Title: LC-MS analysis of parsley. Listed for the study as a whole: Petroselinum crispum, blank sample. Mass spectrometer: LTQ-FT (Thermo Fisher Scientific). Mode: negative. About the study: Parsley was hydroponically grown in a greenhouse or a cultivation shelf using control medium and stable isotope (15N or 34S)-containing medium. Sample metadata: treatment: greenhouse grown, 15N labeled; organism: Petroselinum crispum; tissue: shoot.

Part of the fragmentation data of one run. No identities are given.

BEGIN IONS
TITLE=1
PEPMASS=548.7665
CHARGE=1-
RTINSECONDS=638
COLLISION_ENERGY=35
296.7580 207
463.7907 190
464.4549 999
END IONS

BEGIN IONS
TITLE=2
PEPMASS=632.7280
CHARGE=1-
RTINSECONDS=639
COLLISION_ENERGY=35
296.7214 110
380.0297 83
380.6509 424
464.3985 825
547.8026 195
548.4032 999
END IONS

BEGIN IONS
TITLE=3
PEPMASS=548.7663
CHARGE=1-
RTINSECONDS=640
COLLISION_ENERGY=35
296.2439 33
296.8605 177
463.8514 121
464.4819 999
END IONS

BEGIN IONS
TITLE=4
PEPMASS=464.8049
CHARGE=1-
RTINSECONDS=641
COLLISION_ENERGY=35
212.8485 42
296.6862 999
379.8515 170
END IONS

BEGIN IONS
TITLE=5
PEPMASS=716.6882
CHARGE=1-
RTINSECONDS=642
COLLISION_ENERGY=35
296.8004 55
463.8271 110
464.5381 448
547.8766 254
548.5772 999
630.8252 61
632.2961 901
END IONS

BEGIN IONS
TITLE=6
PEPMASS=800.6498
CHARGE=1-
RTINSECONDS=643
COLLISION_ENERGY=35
464.4293 458
548.3011 999
631.5578 88
632.3752 820
715.6450 224
716.2903 505
END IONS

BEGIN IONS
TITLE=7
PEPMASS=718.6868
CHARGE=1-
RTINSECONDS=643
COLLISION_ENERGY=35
380.3641 76
382.2659 138
464.6911 77
466.4431 252
548.1257 173
548.8506 106
550.4318 999
632.3351 62
633.7847 219
634.4545 213
END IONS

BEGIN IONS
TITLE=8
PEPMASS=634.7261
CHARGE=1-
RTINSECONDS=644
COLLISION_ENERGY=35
296.7856 115
380.9302 80
464.0180 129
464.7108 284
466.1843 893
466.8423 156
547.8143 198
548.6362 193
549.8760 612
550.4824 999
END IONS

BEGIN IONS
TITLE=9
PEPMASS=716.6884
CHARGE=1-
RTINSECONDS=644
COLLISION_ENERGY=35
296.6931 38
464.0096 210
548.4207 999
631.4333 45
632.3181 606
END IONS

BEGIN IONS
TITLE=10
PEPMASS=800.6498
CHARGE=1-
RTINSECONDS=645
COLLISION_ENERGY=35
296.7495 51
464.1943 334
464.8038 162
547.8218 202
548.4848 844
632.2021 999
715.3912 73
716.2853 680
END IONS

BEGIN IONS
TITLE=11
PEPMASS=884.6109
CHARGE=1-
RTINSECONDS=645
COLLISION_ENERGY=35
464.2709 296
548.3947 804
630.9968 67
631.7985 154
632.4022 877
715.6135 364
716.2670 999
800.0287 660
END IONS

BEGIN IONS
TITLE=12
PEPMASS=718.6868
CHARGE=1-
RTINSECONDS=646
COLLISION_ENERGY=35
297.1422 100
380.6937 450
382.6710 86
464.5640 138
466.0922 167
466.7343 89
548.4442 286
550.4204 999
632.6578 182
634.1995 938
END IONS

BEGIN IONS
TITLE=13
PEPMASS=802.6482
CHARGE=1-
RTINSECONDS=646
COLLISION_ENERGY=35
382.6570 158
464.5330 172
548.3414 557
549.5110 149
550.3895 999
632.2952 305
633.7139 245
634.3653 826
717.4280 122
718.2190 798
END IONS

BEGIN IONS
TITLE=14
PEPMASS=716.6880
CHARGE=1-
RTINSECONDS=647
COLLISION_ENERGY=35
296.9272 32
380.0771 107
380.7098 291
464.2990 556
548.3412 999
577.1389 94
630.8802 42
632.4357 677
END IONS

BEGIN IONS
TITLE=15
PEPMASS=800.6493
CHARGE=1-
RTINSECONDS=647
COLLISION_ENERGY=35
296.7612 81
463.9243 73
464.5502 391
547.7168 118
548.4156 838
632.2002 999
715.5457 110
716.2665 498
END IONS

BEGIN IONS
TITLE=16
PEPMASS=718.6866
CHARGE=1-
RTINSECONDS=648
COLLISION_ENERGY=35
296.9462 99
380.8414 162
382.4306 38
464.0599 78
466.8192 139
548.5062 188
550.4606 999
634.5408 433
651.6124 44
END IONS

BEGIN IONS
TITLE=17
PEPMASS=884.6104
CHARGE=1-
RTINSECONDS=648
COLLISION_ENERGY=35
548.3875 619
632.1865 808
714.7552 36
716.1876 999
800.0824 437
END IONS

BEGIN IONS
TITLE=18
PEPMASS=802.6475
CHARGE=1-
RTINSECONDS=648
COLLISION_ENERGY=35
465.9372 126
548.3509 528
549.7126 258
550.4924 999
632.2514 397
633.6463 345
634.3549 871
716.3716 101
717.3020 117
718.2549 819
END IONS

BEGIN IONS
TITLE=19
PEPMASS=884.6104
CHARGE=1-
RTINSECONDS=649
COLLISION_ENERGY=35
296.7809 52
464.3508 287
548.3195 748
631.8384 318
632.5020 681
715.6107 250
716.3297 999
799.5173 162
800.2418 494
END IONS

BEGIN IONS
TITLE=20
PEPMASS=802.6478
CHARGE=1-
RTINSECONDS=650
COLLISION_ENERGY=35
464.3520 306
466.4898 329
548.3011 516
549.7137 263
550.5428 995
632.3380 532
633.6407 324
634.3525 999
717.5347 258
718.2558 695
END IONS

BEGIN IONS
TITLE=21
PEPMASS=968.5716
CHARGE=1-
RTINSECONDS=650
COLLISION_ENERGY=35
884.0671 999
END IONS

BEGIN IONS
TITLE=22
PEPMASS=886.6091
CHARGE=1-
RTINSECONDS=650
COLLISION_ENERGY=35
464.5029 212
548.4286 500
550.4334 529
632.2656 385
634.3458 795
716.2173 292
717.3510 208
718.2382 999
801.1772 276
802.1352 657
END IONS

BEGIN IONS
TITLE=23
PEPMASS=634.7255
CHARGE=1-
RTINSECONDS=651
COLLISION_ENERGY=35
382.7922 787
458.8775 145
466.4067 316
468.8921 67
548.4957 181
550.4332 999
END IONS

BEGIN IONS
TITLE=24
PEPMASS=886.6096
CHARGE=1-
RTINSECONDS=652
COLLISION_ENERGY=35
548.4737 360
550.4934 446
632.2549 489
633.9337 675
634.6445 333
716.0543 510
717.8411 808
718.5659 426
801.4462 318
802.3549 999
END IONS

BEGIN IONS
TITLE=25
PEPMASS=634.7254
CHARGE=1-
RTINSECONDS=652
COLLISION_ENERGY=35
298.8901 64
382.8327 51
455.1570 43
466.4873 180
548.5367 74
550.1246 294
550.8015 999
END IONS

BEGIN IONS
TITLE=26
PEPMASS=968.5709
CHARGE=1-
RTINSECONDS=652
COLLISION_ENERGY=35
716.4603 476
794.5345 393
800.7219 364
884.5286 999
END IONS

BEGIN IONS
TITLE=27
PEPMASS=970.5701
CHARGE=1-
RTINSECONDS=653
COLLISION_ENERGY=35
718.2134 174
800.5213 43
802.3232 171
886.2091 999
END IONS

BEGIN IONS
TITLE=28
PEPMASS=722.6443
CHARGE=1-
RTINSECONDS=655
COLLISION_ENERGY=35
470.7972 64
554.4556 290
584.5340 70
586.7105 119
636.5004 100
638.3837 999
END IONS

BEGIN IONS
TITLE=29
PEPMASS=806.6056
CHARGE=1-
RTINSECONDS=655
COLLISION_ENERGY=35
470.6914 72
554.4546 225
638.3297 925
720.4135 37
721.7968 225
722.4517 999
END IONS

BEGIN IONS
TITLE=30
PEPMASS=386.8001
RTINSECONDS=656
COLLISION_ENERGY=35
302.8745 999
END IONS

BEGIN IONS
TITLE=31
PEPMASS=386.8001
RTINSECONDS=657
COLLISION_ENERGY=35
302.9411 999
END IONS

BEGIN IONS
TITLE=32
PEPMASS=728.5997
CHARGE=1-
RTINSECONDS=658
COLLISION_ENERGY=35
555.0755 34
560.6417 153
642.6633 54
644.4362 999
END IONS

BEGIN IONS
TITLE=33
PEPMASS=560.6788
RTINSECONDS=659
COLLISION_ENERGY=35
476.6776 999
END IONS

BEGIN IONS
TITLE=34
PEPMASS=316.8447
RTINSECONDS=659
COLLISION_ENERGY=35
232.9591 140
270.8585 999
END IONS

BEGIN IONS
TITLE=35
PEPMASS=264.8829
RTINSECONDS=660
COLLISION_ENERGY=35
180.9229 999
201.4042 245
219.0261 191
237.1450 313
END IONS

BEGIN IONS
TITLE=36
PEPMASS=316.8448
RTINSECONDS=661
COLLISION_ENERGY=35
232.9973 99
270.8181 999
END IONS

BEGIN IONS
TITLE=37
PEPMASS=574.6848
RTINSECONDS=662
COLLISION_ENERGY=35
437.1147 145
437.9922 447
439.1554 185
484.8027 903
488.1387 115
488.9728 178
490.3388 763
490.9443 999
528.9034 127
531.4059 175
END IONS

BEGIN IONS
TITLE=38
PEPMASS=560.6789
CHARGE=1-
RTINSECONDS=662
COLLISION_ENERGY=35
392.8395 999
424.8168 52
477.2658 233
END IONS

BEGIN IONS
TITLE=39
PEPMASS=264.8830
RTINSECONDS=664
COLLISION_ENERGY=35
97.1627 122
181.0785 999
207.1396 130
219.0248 621
END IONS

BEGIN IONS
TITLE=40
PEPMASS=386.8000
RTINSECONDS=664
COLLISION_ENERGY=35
302.8406 999
END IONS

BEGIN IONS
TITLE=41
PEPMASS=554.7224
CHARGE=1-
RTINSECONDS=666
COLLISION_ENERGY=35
302.9260 73
380.0560 45
381.0399 476
386.7680 999
444.9706 227
471.2653 68
END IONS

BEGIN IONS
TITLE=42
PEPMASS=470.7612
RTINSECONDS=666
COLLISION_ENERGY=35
302.8264 61
386.7482 999
END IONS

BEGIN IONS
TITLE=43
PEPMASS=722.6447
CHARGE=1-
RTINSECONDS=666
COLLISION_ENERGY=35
470.6866 109
554.4922 493
586.6744 45
636.5228 33
637.9760 439
638.6108 999
END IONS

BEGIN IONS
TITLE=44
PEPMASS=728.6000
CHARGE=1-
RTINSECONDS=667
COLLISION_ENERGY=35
381.2275 35
476.7598 47
554.8782 997
560.3948 214
584.5477 33
618.0229 72
618.8801 204
643.8220 378
644.4882 999
END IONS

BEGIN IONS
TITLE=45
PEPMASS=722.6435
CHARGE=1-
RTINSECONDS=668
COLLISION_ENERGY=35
470.5363 81
554.5178 318
638.5195 999
END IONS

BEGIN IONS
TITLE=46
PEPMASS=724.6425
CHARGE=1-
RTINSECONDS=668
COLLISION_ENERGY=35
555.5611 46
556.6108 196
638.4393 72
640.3791 999
END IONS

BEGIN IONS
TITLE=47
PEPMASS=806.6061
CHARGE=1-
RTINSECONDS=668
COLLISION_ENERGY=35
554.4919 186
638.3465 971
721.6721 170
722.2814 999
END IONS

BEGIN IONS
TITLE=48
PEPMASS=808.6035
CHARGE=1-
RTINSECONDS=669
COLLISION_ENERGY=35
554.4745 74
556.4862 125
638.4797 122
639.8818 142
640.5331 525
722.2676 88
723.2957 37
724.3277 999
END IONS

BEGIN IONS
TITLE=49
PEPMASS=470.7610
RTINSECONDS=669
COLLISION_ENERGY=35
302.9316 49
386.6529 999
END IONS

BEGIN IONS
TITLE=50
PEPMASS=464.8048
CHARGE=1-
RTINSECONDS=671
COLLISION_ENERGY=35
379.8187 72
381.2437 999
END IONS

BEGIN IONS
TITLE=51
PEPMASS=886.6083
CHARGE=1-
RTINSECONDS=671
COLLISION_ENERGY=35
548.2806 320
549.7739 141
550.5063 194
634.5149 616
706.5281 134
716.0103 125
718.2455 999
801.6423 345
802.3820 790
803.0914 108
END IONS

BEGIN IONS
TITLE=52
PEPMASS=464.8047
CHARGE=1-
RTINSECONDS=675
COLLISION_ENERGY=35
212.8379 78
296.7990 999
END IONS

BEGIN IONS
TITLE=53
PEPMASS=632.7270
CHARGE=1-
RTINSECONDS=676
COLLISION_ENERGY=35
380.6788 272
464.0435 179
464.8342 253
470.8203 69
548.3014 999
548.9243 820
556.5668 35
END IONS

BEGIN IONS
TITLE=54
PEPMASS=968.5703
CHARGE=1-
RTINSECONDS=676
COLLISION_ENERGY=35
716.0992 999
870.6036 247
948.2539 785
END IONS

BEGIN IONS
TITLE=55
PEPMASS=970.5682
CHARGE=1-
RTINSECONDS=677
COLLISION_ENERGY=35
375.1733 468
719.2073 272
802.0869 470
802.9738 611
884.2123 999
886.4737 223
887.1237 340
925.5969 660
END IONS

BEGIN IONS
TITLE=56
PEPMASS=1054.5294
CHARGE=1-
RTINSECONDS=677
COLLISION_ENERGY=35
885.8777 966
968.4991 546
970.4348 999
994.4543 544
996.2197 294
1009.9950 365
END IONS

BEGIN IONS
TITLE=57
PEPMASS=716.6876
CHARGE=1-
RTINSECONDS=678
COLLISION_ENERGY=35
296.8702 96
380.4111 147
464.2368 185
548.0135 577
548.7360 572
550.5055 112
630.8996 126
631.6824 128
632.5184 999
669.9070 75
END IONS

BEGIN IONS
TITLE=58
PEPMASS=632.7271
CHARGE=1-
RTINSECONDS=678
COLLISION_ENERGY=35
386.8127 44
453.0945 35
464.6527 231
496.5098 39
546.6476 49
548.2401 999
549.0230 591
586.4191 44
615.1809 51
END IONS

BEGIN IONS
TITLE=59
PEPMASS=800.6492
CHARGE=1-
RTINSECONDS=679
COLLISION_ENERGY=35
380.3795 177
464.3907 331
547.8159 351
548.5595 807
631.7635 160
632.4457 999
634.6021 148
716.0556 851
716.9096 625
783.0278 136
END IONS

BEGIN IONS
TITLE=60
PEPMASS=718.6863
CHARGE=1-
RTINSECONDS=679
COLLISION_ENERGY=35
550.5386 652
554.9523 95
631.9578 96
632.8693 87
634.2273 999
634.8701 469
658.4414 66
662.5974 59
672.7921 57
700.6916 149
END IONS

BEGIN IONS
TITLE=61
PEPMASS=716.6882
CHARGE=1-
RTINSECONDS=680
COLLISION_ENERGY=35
375.1411 91
464.4337 118
548.4348 539
550.5167 50
580.6747 56
632.3754 999
670.0952 51
670.7867 76
698.2970 64
698.9938 48
END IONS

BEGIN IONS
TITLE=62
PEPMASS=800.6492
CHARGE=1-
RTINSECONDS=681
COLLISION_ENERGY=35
464.5126 519
547.8251 253
548.5219 592
630.2664 103
631.1810 91
632.3463 558
714.9382 159
715.8369 199
716.5245 999
754.4438 103
END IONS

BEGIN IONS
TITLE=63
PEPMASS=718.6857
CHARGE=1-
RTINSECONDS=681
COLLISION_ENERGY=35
376.0363 30
464.6848 55
550.5494 338
556.7685 32
634.4830 999
635.1481 31
700.6509 140
END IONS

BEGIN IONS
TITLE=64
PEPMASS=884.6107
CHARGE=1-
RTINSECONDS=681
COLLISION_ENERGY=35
296.9299 78
380.3782 87
548.3251 329
631.8850 219
632.5716 172
714.2900 91
716.2252 576
799.7248 127
800.3660 999
838.4200 201
END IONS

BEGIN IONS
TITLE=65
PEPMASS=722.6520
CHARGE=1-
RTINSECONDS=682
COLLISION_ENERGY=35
470.5468 45
518.8867 43
554.4159 159
592.6176 133
636.4116 122
638.0217 111
638.6848 999
656.1028 77
676.3271 615
END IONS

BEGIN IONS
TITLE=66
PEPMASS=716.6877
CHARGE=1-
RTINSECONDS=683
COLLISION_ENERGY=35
464.4028 336
502.8210 102
504.8724 115
548.5097 847
604.7624 51
632.2015 525
632.8624 999
670.2260 56
697.6307 53
698.7538 581
END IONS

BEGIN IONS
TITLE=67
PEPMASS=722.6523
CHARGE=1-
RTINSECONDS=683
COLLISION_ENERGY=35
554.5772 247
592.5275 165
636.5901 88
637.9665 86
638.6002 989
653.8085 74
655.5957 46
656.4623 44
676.4017 999
END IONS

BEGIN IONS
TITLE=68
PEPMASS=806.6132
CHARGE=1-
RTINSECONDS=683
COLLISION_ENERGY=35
554.5189 95
638.4243 194
722.3310 999
END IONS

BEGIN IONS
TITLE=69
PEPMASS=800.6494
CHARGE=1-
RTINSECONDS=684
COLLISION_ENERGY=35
380.4703 150
381.2605 69
547.9592 228
548.7410 45
618.4735 59
631.8923 337
632.5886 479
714.4066 198
716.1140 999
716.7682 637
END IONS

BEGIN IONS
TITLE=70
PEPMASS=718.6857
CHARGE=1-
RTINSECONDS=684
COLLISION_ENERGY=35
380.9531 61
466.5001 105
485.0842 125
548.5891 158
550.4800 434
603.1262 53
630.2313 80
634.6215 999
672.6428 215
675.1523 51
END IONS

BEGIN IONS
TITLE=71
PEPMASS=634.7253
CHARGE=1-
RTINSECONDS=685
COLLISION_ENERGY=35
380.2958 123
382.7567 227
466.4481 212
467.0957 41
528.8803 39
537.2759 37
544.9231 34
550.2037 305
550.8087 999
616.7507 167
END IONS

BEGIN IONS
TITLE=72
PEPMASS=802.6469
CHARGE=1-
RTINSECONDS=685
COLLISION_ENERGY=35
421.3117 60
464.3543 65
466.7207 197
550.5410 132
634.4936 402
693.1127 42
716.0435 54
718.4780 999
719.1252 50
756.4780 201
END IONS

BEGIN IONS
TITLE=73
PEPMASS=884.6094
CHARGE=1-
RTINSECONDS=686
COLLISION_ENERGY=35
380.7318 87
547.6866 98
548.3579 468
632.3109 458
715.8547 343
716.5422 539
754.7415 83
774.7187 85
800.2045 999
838.3333 170
END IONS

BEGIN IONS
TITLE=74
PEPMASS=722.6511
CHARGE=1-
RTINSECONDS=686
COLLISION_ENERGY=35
470.7380 35
554.4725 106
592.6572 288
636.7175 57
637.7230 48
638.4777 734
676.3158 999
END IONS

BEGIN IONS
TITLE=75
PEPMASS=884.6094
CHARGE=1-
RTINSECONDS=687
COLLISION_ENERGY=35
464.2950 114
548.3452 448
631.8734 277
632.5811 209
714.3089 93
716.1605 999
716.8069 112
798.7720 75
800.0950 984
838.3394 198
END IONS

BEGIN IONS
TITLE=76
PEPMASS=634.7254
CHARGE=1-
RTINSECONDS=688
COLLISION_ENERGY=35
298.9177 35
380.7932 60
464.4318 143
548.2192 31
550.3771 999
END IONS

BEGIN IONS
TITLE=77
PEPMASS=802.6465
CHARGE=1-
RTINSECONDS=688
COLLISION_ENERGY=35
380.3695 177
550.2740 507
634.3575 873
635.2219 151
700.6426 175
716.0303 112
716.6673 196
718.0709 999
718.7678 409
771.1254 275
END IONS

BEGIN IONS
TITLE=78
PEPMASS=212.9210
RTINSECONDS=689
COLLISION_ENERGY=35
128.9175 999
END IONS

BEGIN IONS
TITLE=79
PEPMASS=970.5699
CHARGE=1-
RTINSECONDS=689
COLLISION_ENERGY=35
802.4767 999
840.9827 168
END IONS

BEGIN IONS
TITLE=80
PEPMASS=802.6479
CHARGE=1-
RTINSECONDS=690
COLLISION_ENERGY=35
548.4404 109
550.2423 729
634.1879 638
634.9443 730
716.8369 514
717.6354 526
718.4949 999
729.0149 431
755.6054 205
757.3306 240
END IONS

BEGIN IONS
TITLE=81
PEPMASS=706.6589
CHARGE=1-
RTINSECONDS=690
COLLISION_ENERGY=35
454.3592 218
538.4668 669
622.2603 999
660.6708 63
END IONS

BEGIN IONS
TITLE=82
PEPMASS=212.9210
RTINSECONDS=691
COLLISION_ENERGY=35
128.8675 999
END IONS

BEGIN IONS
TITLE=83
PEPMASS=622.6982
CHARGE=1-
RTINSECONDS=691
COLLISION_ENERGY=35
454.4081 368
538.3357 999
END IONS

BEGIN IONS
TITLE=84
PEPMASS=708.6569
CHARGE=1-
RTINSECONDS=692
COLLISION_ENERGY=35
288.9339 33
370.6965 37
454.4969 58
456.3226 134
538.2186 98
539.7756 45
540.5084 578
622.2776 117
623.7202 87
624.3818 999
END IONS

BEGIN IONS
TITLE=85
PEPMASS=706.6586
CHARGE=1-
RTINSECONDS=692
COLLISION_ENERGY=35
370.7052 88
454.4913 164
537.9179 59
538.5341 590
622.2297 999
END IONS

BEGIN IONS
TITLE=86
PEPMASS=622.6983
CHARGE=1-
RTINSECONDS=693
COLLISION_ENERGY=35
454.3626 366
538.4450 999
END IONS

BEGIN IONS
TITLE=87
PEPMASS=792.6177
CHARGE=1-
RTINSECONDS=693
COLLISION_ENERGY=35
288.9884 83
372.8550 44
456.8085 70
538.4094 129
540.3756 253
622.1356 207
622.8536 53
624.3743 999
708.3846 571
771.4736 37
END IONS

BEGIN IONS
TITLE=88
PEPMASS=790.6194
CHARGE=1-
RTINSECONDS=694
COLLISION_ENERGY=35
538.4401 511
620.5318 51
621.9756 672
622.5894 215
706.1027 999
706.7620 42
END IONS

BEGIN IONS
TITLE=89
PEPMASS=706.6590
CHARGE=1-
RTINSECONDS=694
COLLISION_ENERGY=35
286.8105 44
370.6678 130
454.5200 370
537.7789 216
538.4494 940
548.6098 44
622.2330 999
660.4692 34
END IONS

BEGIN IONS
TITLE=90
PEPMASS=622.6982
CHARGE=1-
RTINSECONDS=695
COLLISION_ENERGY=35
453.9285 49
537.8731 160
538.4872 999
END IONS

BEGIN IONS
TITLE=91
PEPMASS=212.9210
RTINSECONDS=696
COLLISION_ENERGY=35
128.8790 999
END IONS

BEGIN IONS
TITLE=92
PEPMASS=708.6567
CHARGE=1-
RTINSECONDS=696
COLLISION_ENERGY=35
454.2950 118
456.6879 96
492.5876 47
538.5397 85
540.2961 367
622.8618 104
624.3470 999
625.1589 47
634.8997 49
END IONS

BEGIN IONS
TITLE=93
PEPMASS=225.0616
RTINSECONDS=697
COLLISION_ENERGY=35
179.0695 999
END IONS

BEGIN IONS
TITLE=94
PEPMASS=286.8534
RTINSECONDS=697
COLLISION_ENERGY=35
105.0226 46
118.9726 999
129.0198 193
169.1937 34
185.0972 108
END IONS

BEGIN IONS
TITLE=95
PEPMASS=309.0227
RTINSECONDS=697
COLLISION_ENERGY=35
133.1519 229
188.9784 140
189.7794 165
220.9308 999
239.0753 402
247.1361 603
249.0935 178
281.1635 410
291.0448 784
END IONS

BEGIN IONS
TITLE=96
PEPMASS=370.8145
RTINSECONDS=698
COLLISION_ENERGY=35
119.1664 93
155.3419 124
286.9828 999
352.3958 177
END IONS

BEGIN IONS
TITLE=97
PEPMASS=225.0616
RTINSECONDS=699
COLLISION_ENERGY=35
179.0813 999
END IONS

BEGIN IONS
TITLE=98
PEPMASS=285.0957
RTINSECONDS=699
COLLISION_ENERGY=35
105.0591 999
143.1487 139
155.1448 430
171.1588 331
200.9917 150
210.9326 838
247.1012 118
249.0255 310
267.0510 403
END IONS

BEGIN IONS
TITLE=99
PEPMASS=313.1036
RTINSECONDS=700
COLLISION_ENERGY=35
97.0801 171
114.9771 109
206.7997 371
225.1316 407
229.0479 693
237.0158 997
240.9336 121
268.2672 999
295.1204 921
298.2291 143
END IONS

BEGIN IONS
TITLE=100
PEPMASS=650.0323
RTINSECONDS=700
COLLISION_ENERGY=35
477.7837 518
492.0695 999
529.1180 414
END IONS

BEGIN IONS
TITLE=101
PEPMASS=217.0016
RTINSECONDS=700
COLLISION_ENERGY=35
132.9398 999
END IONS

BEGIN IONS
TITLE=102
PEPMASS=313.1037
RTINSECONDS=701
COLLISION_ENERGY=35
162.9131 465
177.1135 169
229.1986 454
233.0944 291
237.1158 999
267.0398 188
268.1003 548
269.2669 449
295.2579 839
297.9925 401
END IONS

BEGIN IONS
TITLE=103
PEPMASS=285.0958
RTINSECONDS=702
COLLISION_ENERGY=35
105.0069 999
110.8463 690
132.9248 575
146.9128 253
155.0835 162
247.0950 185
257.1639 132
267.1500 419
268.8668 109
269.9892 88
END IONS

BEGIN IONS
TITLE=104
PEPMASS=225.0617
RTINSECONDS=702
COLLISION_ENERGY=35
147.1595 71
179.0244 999
END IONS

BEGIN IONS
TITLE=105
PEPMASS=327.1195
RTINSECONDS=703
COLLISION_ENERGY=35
113.0907 157
133.0735 835
147.1293 999
251.0155 112
253.0546 223
264.9824 383
267.0057 297
290.9151 213
298.9868 119
309.1766 934
END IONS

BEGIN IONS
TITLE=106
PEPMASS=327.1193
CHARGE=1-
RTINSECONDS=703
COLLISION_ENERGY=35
133.0387 461
147.0452 755
154.9053 37
179.1210 261
207.2048 225
251.3048 45
252.9370 387
267.1779 583
308.9461 999
END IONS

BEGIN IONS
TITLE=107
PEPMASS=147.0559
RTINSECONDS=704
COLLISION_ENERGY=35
111.0681 56
129.0768 999
END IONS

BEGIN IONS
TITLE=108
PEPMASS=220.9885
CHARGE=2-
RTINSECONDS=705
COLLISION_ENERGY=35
147.0107 999
END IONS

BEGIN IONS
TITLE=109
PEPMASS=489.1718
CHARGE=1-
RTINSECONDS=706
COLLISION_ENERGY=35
146.9951 602
341.1595 999
END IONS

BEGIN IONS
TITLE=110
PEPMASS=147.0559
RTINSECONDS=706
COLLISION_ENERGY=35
111.0610 65
128.9630 999
END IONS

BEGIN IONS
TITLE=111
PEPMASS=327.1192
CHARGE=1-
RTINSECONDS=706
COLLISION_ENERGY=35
132.8677 142
146.9868 999
149.0097 147
195.0936 257
225.1192 173
264.9561 130
267.1757 220
282.9918 200
308.9811 341
312.3764 123
END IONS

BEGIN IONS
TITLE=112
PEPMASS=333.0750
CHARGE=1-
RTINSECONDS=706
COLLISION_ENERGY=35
129.0808 111
146.9519 999
END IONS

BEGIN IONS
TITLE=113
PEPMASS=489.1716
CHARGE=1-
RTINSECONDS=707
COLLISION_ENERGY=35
146.9963 996
341.1443 999
END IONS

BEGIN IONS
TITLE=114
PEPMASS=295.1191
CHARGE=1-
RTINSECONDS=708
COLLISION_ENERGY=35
108.8878 570
147.0509 999
162.9516 43
221.0759 252
251.2204 37
277.3389 73
END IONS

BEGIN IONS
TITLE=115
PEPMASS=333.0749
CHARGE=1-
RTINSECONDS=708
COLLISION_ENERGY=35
129.0566 108
146.9789 999
END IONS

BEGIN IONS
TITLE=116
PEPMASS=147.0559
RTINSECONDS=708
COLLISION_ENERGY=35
111.0828 58
128.9632 999
END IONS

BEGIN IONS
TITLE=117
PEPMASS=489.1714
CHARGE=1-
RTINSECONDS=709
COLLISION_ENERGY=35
147.0895 907
178.9520 35
341.2116 999
END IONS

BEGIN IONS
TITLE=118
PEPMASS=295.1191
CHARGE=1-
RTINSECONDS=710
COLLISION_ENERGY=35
108.9787 75
147.0407 999
END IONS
